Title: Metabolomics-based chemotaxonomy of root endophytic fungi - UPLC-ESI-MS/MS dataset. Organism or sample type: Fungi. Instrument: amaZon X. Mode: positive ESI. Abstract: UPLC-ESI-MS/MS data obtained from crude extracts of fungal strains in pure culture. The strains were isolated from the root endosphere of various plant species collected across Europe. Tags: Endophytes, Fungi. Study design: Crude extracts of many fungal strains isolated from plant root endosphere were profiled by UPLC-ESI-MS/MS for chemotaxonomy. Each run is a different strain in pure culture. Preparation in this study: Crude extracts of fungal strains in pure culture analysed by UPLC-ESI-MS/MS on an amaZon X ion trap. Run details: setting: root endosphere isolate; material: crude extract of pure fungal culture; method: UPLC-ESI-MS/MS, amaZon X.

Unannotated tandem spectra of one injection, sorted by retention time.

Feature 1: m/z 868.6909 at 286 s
850.482; 10000
722.419; 5509
866.510; 4966
723.418; 3777
851.450; 3567
414.158; 2040
852.490; 1441
724.391; 1362
378.158; 1280
864.506; 1205

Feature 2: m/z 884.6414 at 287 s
866.446; 10000
867.455; 6523
704.368; 4297
453.961; 2996
866.153; 2289
882.479; 1870
396.143; 1827
865.209; 1722
852.403; 1714
382.126; 1710

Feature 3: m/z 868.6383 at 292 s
866.489; 10000
850.450; 5537
722.339; 4365
724.417; 3936
380.175; 3711
848.183; 3005
805.218; 2986
414.099; 2864
723.334; 2494
851.466; 2238

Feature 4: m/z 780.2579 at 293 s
762.135; 10000
761.135; 4370
345.932; 4238
314.016; 4211
400.875; 4045
763.237; 3975
417.921; 3635
398.810; 3220
719.142; 3147
397.919; 3110

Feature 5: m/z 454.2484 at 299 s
435.915; 10000
380.987; 5952
436.923; 3813
410.974; 2113
425.936; 1714
381.891; 1672
407.926; 1333
392.972; 1306
313.918; 979
237.031; 796

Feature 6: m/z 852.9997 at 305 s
706.441; 10000
707.365; 5700
398.141; 3288
708.383; 2379
399.210; 1312
709.431; 518
817.116; 288
380.055; 285
602.147; 204

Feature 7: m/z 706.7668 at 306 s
560.294; 10000
561.268; 3259
398.114; 2590
399.185; 1136
380.090; 729
562.273; 625
366.074; 455
379.148; 452
367.200; 296
561.464; 292

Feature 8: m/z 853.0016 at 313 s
706.455; 10000
707.406; 7119
708.437; 2810
398.182; 2757
399.141; 1455
850.593; 1107
709.524; 507
380.222; 313
850.891; 243
560.289; 231

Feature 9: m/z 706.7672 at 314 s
560.272; 10000
561.257; 4646
398.188; 4331
399.167; 1343
704.401; 1063
562.282; 820
560.441; 804
380.147; 610
381.193; 251
702.370; 210

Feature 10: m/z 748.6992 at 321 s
560.325; 10000
688.375; 8130
588.306; 6812
561.290; 3525
689.382; 3403
589.288; 3359
398.164; 3018
426.149; 1501
618.340; 1499
399.143; 1218

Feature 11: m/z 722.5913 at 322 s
704.331; 10000
705.367; 5005
703.261; 1621
706.312; 1592
687.174; 731
252.998; 594
389.920; 571
395.993; 497
576.326; 439
525.179; 392

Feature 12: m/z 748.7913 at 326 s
688.392; 10000
588.306; 8608
560.292; 7993
689.370; 3818
398.096; 3723
589.265; 3660
561.275; 3215
380.145; 2067
602.267; 1976
426.191; 1951

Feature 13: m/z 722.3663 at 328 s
720.409; 10000
704.399; 2434
574.292; 1285
705.325; 1214
575.314; 1119
703.150; 693
413.182; 476
706.428; 474
576.233; 448
574.443; 374

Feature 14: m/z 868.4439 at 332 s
437.980; 10000
454.000; 2561
850.419; 2369
836.406; 1779
435.965; 1561
848.188; 1560
866.523; 1504
503.919; 1400
502.953; 1198
851.443; 1186

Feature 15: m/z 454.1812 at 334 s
407.985; 10000
437.973; 2551
435.987; 2482
334.984; 1738
245.853; 1560
436.897; 1079
419.958; 967
434.058; 938
411.001; 909
413.000; 866

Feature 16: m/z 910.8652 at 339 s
764.390; 10000
748.504; 9448
749.445; 9244
479.985; 8065
891.306; 7162
892.252; 6757
765.397; 6277
398.191; 4795
477.995; 3383
766.501; 3118

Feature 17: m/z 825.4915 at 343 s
423.964; 10000
807.293; 1539
436.001; 1272
424.978; 1144
806.288; 872
807.767; 466
806.026; 449
472.041; 414
409.892; 413
794.237; 395

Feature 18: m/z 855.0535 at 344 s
423.970; 10000
853.478; 4717
453.961; 4431
852.524; 3857
424.965; 1311
451.993; 994
835.334; 731
422.033; 629
454.979; 609
435.970; 484

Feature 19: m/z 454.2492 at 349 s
435.932; 10000
436.922; 2489
380.961; 2332
410.988; 859
381.920; 519
325.018; 507
393.019; 487
437.969; 302
351.995; 294
334.953; 291

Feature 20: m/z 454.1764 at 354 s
435.963; 10000
436.938; 2274
334.928; 1821
381.018; 1790
419.988; 1222
392.956; 827
238.006; 713
433.883; 702
410.978; 660
335.997; 509

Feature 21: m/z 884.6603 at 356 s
453.982; 10000
435.956; 2300
452.006; 1664
469.958; 1047
454.940; 817
436.964; 683
866.267; 525
453.012; 510
437.909; 344
865.312; 325

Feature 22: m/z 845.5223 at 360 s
827.290; 10000
809.309; 3914
828.281; 3008
810.278; 2559
432.005; 1660
414.005; 1598
795.268; 1483
825.252; 788
791.300; 771
813.327; 712

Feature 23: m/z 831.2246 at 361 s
811.259; 10000
813.239; 9395
812.229; 6963
814.270; 4524
398.091; 4062
795.258; 3132
793.241; 2959
781.250; 2703
453.964; 2499
400.013; 2440

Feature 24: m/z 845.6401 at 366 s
827.245; 10000
471.983; 3772
453.970; 3257
828.048; 3181
828.272; 3049
414.996; 2688
796.207; 2649
454.998; 2441
809.187; 2363
826.184; 2363

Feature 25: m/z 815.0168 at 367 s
797.296; 10000
795.253; 7280
796.288; 5498
779.250; 3237
777.262; 2944
798.207; 2260
780.248; 2010
467.939; 1898
485.889; 1593
453.984; 1559

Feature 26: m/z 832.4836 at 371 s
813.293; 10000
795.302; 5723
815.298; 5078
814.246; 3435
797.365; 3359
812.241; 2290
484.851; 2064
570.954; 1708
455.904; 1598
486.994; 1511

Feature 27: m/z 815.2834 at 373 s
795.258; 10000
797.221; 6851
796.218; 5942
798.238; 3496
781.272; 2749
453.947; 2455
777.209; 2338
782.177; 2322
779.236; 2321
424.010; 1743

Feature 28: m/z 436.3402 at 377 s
417.934; 10000
245.883; 4541
418.888; 2886
244.940; 2737
408.004; 2737
362.926; 2344
266.949; 2330
392.943; 1925
159.935; 1505
403.928; 1266

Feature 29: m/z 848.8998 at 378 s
435.939; 10000
829.255; 5283
830.273; 3281
811.285; 2864
831.273; 1907
813.294; 1310
812.330; 1114
832.232; 945
413.965; 901
416.045; 857

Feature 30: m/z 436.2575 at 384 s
417.879; 10000
407.895; 9722
418.900; 6938
419.907; 4873
363.035; 3674
392.963; 3003
390.835; 2849
291.959; 2683
421.012; 2487
420.833; 2037
